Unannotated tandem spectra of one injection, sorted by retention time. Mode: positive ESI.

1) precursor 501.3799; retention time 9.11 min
peaks:
  177.086: 4
  181.085: 4
  237.109: 4
  501.374: 100

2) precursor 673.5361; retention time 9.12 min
peaks:
  183.060: 1
  253.142: 1
  329.161: 1
  391.282: 18
  392.282: 4
  393.296: 2
  419.308: 1
  447.350: 2
  489.393: 2
  503.402: 3
  517.422: 1
  671.560: 2
  671.612: 1
  673.536: 100

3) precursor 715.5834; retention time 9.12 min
peaks:
  293.165: 2
  369.196: 3
  395.204: 2
  419.315: 2
  450.367: 3
  545.454: 11
  546.456: 4
  559.470: 23
  560.472: 9
  561.463: 2
  713.583: 3
  713.655: 2
  715.584: 100

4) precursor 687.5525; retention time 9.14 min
peaks:
  183.058: 3
  197.078: 5
  209.079: 6
  223.090: 3
  251.129: 4
  405.294: 6
  407.359: 3
  531.449: 3
  573.488: 4
  684.635: 4
  685.435: 13
  685.567: 8
  685.648: 4
  687.553: 100

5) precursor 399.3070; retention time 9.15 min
peaks:
  209.084: 4
  399.306: 100

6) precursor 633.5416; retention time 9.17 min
peaks:
  181.081: 1
  630.563: 2
  631.574: 1
  633.541: 100

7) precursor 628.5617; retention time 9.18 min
peaks:
  195.097: 2
  209.079: 2
  253.106: 2
  267.118: 2
  309.264: 3
  337.163: 2
  346.307: 3
  347.309: 3
  628.562: 100

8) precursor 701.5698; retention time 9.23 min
peaks:
  176.127: 1
  209.078: 1
  253.142: 1
  366.300: 1
  419.311: 2
  422.363: 8
  422.650: 1
  423.359: 1
  699.573: 1
  701.568: 100

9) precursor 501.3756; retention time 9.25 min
peaks:
  181.083: 5
  195.102: 6
  197.081: 4
  253.094: 4
  501.377: 100

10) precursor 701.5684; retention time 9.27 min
peaks:
  181.080: 1
  197.073: 1
  211.093: 1
  419.314: 9
  420.318: 3
  422.359: 2
  447.343: 3
  489.388: 4
  490.391: 1
  503.407: 5
  517.419: 3
  698.649: 3
  699.646: 1
  701.568: 100

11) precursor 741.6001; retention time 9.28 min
peaks:
  195.099: 2
  237.114: 2
  303.226: 2
  400.319: 4
  459.344: 27
  460.348: 7
  585.482: 21
  586.487: 7
  587.485: 2
  738.622: 2
  739.400: 2
  739.486: 2
  739.603: 2
  741.599: 100

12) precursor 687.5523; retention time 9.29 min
peaks:
  181.083: 6
  209.076: 4
  221.115: 4
  329.154: 6
  369.186: 4
  405.297: 4
  409.230: 7
  531.430: 10
  684.633: 4
  685.367: 4
  685.432: 16
  685.584: 14
  687.556: 100

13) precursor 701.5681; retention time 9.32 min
peaks:
  419.312: 7
  420.319: 1
  447.344: 4
  448.351: 1
  489.392: 3
  503.410: 2
  517.420: 4
  518.423: 1
  545.453: 1
  546.455: 1
  659.521: 1
  698.649: 1
  699.633: 1
  701.568: 100

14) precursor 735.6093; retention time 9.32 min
peaks:
  221.119: 1
  254.242: 1
  293.134: 1
  295.151: 1
  303.134: 1
  325.318: 2
  326.326: 1
  400.318: 1
  520.522: 1
  521.516: 1
  538.534: 1
  732.604: 1
  733.590: 6
  735.610: 100

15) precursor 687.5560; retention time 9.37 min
peaks:
  181.085: 1
  405.300: 16
  406.305: 4
  407.307: 1
  447.347: 3
  448.352: 1
  461.360: 3
  462.364: 1
  475.375: 2
  476.383: 1
  489.390: 1
  685.437: 2
  685.578: 3
  687.555: 100

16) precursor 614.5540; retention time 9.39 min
peaks:
  177.086: 3
  193.086: 3
  195.101: 5
  293.177: 3
  311.105: 3
  332.294: 53
  333.296: 22
  334.312: 6
  350.319: 50
  351.316: 10
  352.325: 3
  614.549: 100

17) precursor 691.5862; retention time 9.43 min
peaks:
  688.561: 5
  691.588: 100

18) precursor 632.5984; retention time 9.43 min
peaks:
  350.345: 100
  351.347: 21
  352.351: 3

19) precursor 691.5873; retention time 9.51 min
peaks:
  400.322: 2
  420.316: 2
  688.473: 2
  688.562: 17
  689.558: 4
  691.587: 100

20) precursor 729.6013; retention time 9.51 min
peaks:
  305.244: 2
  325.316: 3
  447.346: 10
  448.350: 4
  538.527: 3
  545.460: 7
  546.458: 4
  559.471: 7
  560.474: 6
  587.502: 10
  588.503: 3
  589.505: 2
  727.615: 2
  729.602: 100

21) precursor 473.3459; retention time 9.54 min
peaks:
  305.161: 7
  417.295: 4
  471.305: 4
  471.341: 8
  473.346: 100

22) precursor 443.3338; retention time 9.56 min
peaks:
  179.065: 3
  197.077: 2
  237.109: 5
  254.156: 3
  255.116: 3
  443.335: 100

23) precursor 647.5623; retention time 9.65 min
peaks:
  644.594: 1
  647.560: 100

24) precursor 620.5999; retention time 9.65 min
peaks:
  181.082: 3
  249.113: 4
  263.238: 4
  338.343: 100
  339.346: 21
  356.354: 35
  357.357: 12
  477.990: 5
  540.006: 4
  620.604: 5

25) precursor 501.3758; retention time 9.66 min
peaks:
  499.371: 6
  501.375: 100

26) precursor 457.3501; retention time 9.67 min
peaks:
  165.048: 5
  183.065: 5
  455.334: 5
  457.352: 100

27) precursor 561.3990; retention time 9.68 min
peaks:
  179.069: 4
  221.114: 3
  265.253: 5
  559.340: 3
  559.397: 9
  561.401: 100

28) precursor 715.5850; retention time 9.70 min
peaks:
  181.078: 1
  269.135: 1
  295.152: 1
  313.161: 1
  433.331: 5
  434.334: 1
  461.361: 2
  462.370: 1
  503.409: 2
  517.419: 1
  518.430: 1
  545.467: 2
  713.585: 1
  715.586: 100

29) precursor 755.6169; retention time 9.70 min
peaks:
  209.081: 2
  249.144: 3
  303.227: 4
  385.181: 2
  473.359: 18
  474.365: 6
  585.487: 18
  586.488: 8
  587.486: 2
  752.531: 3
  753.652: 1
  755.619: 100

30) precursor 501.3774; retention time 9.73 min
peaks:
  181.086: 5
  195.097: 6
  237.112: 3
  239.094: 4
  311.144: 3
  499.350: 4
  501.376: 100

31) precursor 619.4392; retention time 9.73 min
peaks:
  281.135: 3
  295.151: 3
  313.162: 3
  336.321: 8
  338.338: 7
  339.344: 4
  351.322: 4
  356.353: 10
  357.348: 3
  540.010: 10
  617.413: 4
  619.440: 100

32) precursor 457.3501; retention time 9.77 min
peaks:
  164.080: 4
  181.087: 5
  197.083: 4
  237.106: 4
  457.350: 100

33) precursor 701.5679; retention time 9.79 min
peaks:
  195.098: 1
  237.107: 1
  251.093: 1
  295.145: 1
  329.150: 1
  419.314: 16
  420.317: 6
  447.348: 1
  461.363: 2
  475.375: 4
  489.385: 1
  699.445: 1
  699.596: 1
  701.568: 100

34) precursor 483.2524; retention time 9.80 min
peaks:
  179.065: 41
  179.104: 45
  181.082: 100
  195.098: 67
  209.076: 91
  223.092: 44
  235.130: 47
  237.106: 53
  255.154: 44
  295.149: 57
  351.172: 42
  353.185: 41
  483.247: 74

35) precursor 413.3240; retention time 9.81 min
peaks:
  413.223: 5
  413.323: 100

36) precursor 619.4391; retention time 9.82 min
peaks:
  338.344: 4
  393.965: 3
  558.022: 4
  616.537: 12
  617.541: 5
  619.438: 100

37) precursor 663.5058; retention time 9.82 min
peaks:
  147.115: 22
  149.130: 33
  223.094: 22
  235.126: 36
  263.245: 32
  329.158: 22
  605.548: 100
  606.551: 50
  629.542: 51
  630.541: 26
  661.460: 25
  661.534: 23

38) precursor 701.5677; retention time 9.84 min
peaks:
  181.082: 1
  237.113: 1
  255.118: 1
  419.313: 17
  420.316: 6
  447.344: 2
  448.345: 1
  461.355: 2
  462.366: 2
  475.374: 3
  489.393: 2
  503.403: 1
  699.589: 1
  701.568: 100

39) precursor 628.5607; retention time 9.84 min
peaks:
  181.079: 2
  241.068: 2
  253.105: 2
  295.148: 2
  324.325: 18
  325.333: 3
  329.152: 2
  345.275: 24
  346.308: 15
  347.312: 4
  628.563: 100

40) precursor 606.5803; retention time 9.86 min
peaks:
  197.076: 3
  207.061: 3
  282.285: 3
  311.146: 3
  319.223: 3
  324.327: 100
  325.327: 26
  326.334: 5
  342.335: 17
  343.337: 7
  604.407: 4

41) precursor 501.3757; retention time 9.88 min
peaks:
  237.108: 7
  501.376: 100

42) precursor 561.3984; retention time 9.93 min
peaks:
  296.254: 6
  501.394: 5
  559.385: 14
  559.446: 5
  561.399: 100

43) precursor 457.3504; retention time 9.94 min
peaks:
  183.063: 5
  197.078: 6
  221.117: 5
  251.094: 5
  267.121: 5
  455.305: 4
  457.349: 100

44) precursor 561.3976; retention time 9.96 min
peaks:
  261.145: 4
  293.137: 3
  323.181: 3
  559.372: 4
  559.423: 7
  561.400: 100

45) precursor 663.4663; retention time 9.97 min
peaks:
  181.085: 4
  209.078: 4
  237.109: 4
  253.140: 5
  289.139: 4
  325.162: 6
  661.356: 5
  661.404: 5
  661.456: 4
  661.571: 17
  663.470: 100

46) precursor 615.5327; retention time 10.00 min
peaks:
  195.103: 10
  209.070: 8
  237.110: 10
  265.097: 7
  309.166: 7
  313.162: 7
  335.175: 7
  350.318: 100
  351.319: 41
  391.232: 6
  613.347: 7
  613.536: 7
  615.536: 71

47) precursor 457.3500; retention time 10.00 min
peaks:
  179.067: 4
  197.076: 5
  237.113: 6
  457.349: 100

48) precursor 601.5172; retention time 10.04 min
peaks:
  255.123: 3
  309.169: 4
  559.473: 4
  601.518: 100

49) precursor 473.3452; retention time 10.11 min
peaks:
  209.073: 4
  239.127: 4
  471.328: 8
  471.365: 5
  473.346: 100

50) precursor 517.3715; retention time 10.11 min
peaks:
  181.083: 6
  197.077: 4
  237.109: 3
  515.362: 10
  517.370: 100

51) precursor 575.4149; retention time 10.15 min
peaks:
  310.273: 5
  311.283: 3
  573.418: 2
  575.413: 100

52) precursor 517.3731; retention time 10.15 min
peaks:
  195.099: 4
  515.361: 6
  517.372: 100

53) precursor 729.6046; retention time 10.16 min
peaks:
  181.086: 3
  237.112: 4
  255.125: 2
  267.125: 2
  330.170: 2
  446.358: 2
  447.343: 4
  545.455: 8
  729.601: 100

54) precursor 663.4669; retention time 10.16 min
peaks:
  209.080: 5
  235.132: 5
  661.437: 4
  661.478: 4
  661.577: 36
  663.464: 100

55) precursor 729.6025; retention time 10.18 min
peaks:
  179.070: 2
  329.157: 1
  447.344: 1
  475.381: 1
  545.443: 2
  546.457: 3
  547.582: 1
  559.461: 2
  560.467: 1
  686.448: 1
  687.563: 1
  727.431: 2
  727.589: 1
  729.601: 100

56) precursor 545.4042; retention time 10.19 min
peaks:
  211.095: 4
  275.162: 3
  543.379: 4
  545.402: 100

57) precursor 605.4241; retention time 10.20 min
peaks:
  181.161: 4
  195.091: 4
  247.242: 4
  249.107: 4
  265.253: 9
  279.228: 4
  560.505: 6
  602.551: 5
  603.349: 5
  603.416: 14
  603.499: 4
  605.425: 100

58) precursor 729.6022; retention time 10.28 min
peaks:
  181.081: 1
  253.109: 1
  305.254: 1
  329.153: 1
  367.174: 1
  369.185: 1
  447.345: 4
  448.351: 1
  461.363: 3
  475.376: 5
  517.420: 2
  559.469: 3
  560.468: 1
  729.602: 100

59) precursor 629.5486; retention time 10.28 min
peaks:
  181.079: 2
  197.079: 1
  209.079: 3
  211.094: 1
  251.128: 1
  255.128: 2
  296.295: 1
  305.240: 2
  347.294: 11
  348.296: 3
  352.356: 9
  587.504: 2
  627.543: 1
  629.549: 100

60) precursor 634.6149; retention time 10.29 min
peaks:
  296.298: 1
  310.309: 1
  329.159: 1
  349.197: 1
  352.358: 100
  353.361: 30
  354.367: 3
  631.553: 5
  632.557: 1
  634.606: 1

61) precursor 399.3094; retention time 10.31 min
peaks:
  209.079: 6
  399.309: 100

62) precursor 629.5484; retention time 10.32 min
peaks:
  305.246: 3
  306.248: 1
  347.292: 12
  348.295: 3
  352.359: 1
  587.504: 2
  588.511: 1
  629.548: 100

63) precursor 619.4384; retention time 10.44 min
peaks:
  336.326: 7
  337.327: 3
  338.340: 42
  339.344: 19
  477.981: 4
  619.436: 100

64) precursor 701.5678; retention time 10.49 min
peaks:
  209.075: 3
  237.110: 4
  329.157: 3
  397.184: 3
  423.339: 3
  531.433: 3
  699.403: 3
  699.592: 6
  701.568: 100

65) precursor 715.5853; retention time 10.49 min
peaks:
  221.114: 4
  225.075: 4
  253.145: 4
  267.116: 5
  369.186: 4
  429.385: 5
  433.335: 15
  435.339: 5
  489.392: 4
  713.379: 4
  715.584: 100

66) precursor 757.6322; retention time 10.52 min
peaks:
  181.080: 1
  237.107: 1
  447.261: 1
  473.356: 2
  475.377: 10
  545.455: 12
  546.461: 3
  547.460: 2
  559.469: 9
  560.474: 3
  587.503: 5
  588.497: 2
  755.616: 9
  757.631: 100

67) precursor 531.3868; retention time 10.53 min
peaks:
  529.373: 4
  529.420: 3
  531.386: 100

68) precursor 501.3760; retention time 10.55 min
peaks:
  179.069: 4
  179.105: 4
  499.374: 4
  501.375: 100

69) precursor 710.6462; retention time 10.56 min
peaks:
  181.082: 9
  196.064: 5
  295.146: 6
  323.274: 5
  428.388: 100
  429.391: 24
  707.496: 31
  707.605: 8
  708.494: 21

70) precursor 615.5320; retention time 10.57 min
peaks:
  179.068: 3
  179.103: 4
  181.082: 3
  193.077: 3
  195.101: 3
  350.315: 43
  351.316: 9
  615.532: 100

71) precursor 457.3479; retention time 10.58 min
peaks:
  209.078: 8
  279.153: 5
  457.349: 100

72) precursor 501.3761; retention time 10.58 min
peaks:
  309.169: 4
  501.374: 100

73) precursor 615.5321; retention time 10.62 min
peaks:
  181.083: 4
  221.117: 3
  255.115: 4
  329.157: 5
  332.301: 3
  350.315: 53
  351.319: 15
  573.500: 3
  615.532: 100

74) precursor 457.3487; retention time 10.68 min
peaks:
  181.084: 4
  209.077: 7
  455.230: 6
  457.350: 100

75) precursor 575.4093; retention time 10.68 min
peaks:
  310.273: 26
  311.275: 8
  573.371: 3
  573.420: 2
  573.469: 3
  575.413: 100

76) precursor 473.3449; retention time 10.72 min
peaks:
  181.083: 5
  209.077: 3
  237.111: 3
  471.213: 3
  471.330: 7
  473.345: 100

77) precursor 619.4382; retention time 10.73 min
peaks:
  338.342: 6
  540.007: 5
  558.004: 3
  616.547: 3
  617.316: 3
  617.414: 4
  619.439: 100

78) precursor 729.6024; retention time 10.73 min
peaks:
  223.092: 3
  255.119: 3
  267.120: 3
  311.146: 3
  385.177: 4
  531.439: 17
  727.618: 3
  729.603: 100

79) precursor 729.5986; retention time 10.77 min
peaks:
  399.202: 2
  411.195: 2
  531.440: 11
  532.444: 4
  729.602: 100

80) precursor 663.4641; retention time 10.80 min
peaks:
  205.083: 5
  209.080: 5
  307.154: 6
  495.268: 5
  661.436: 8
  661.584: 5
  663.467: 100

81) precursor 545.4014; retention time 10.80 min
peaks:
  543.303: 5
  543.439: 3
  545.401: 100

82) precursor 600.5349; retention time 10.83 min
peaks:
  237.109: 5
  336.290: 100
  337.294: 17
  338.298: 4

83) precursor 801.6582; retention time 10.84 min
peaks:
  193.086: 4
  249.145: 3
  519.399: 5
  531.440: 6
  799.559: 3
  799.680: 23
  801.660: 100

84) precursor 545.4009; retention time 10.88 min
peaks:
  543.461: 8
  545.403: 100

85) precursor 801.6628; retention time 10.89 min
peaks:
  209.076: 3
  519.410: 4
  799.419: 3
  799.681: 30
  801.660: 100

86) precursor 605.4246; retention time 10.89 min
peaks:
  603.404: 11
  605.425: 100

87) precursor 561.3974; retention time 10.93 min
peaks:
  559.329: 4
  559.382: 10
  561.393: 100

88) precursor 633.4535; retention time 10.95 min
peaks:
  351.180: 6
  352.357: 26
  353.363: 7
  371.368: 6
  631.279: 6
  631.388: 5
  631.491: 7
  633.456: 100

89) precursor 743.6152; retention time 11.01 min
peaks:
  197.078: 1
  267.115: 1
  325.161: 1
  461.361: 6
  462.363: 1
  463.380: 2
  475.369: 4
  476.378: 1
  489.390: 2
  559.472: 3
  573.485: 5
  574.483: 2
  741.377: 1
  743.615: 100

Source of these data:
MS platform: maXis
This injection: run type: standard; material: synthetic acyl ester mixture with fatty acid C18:1; method: LC-MS/MS, maXis Q-ToF, positive mode
Dataset: Synthetic mixtures of acyl esters
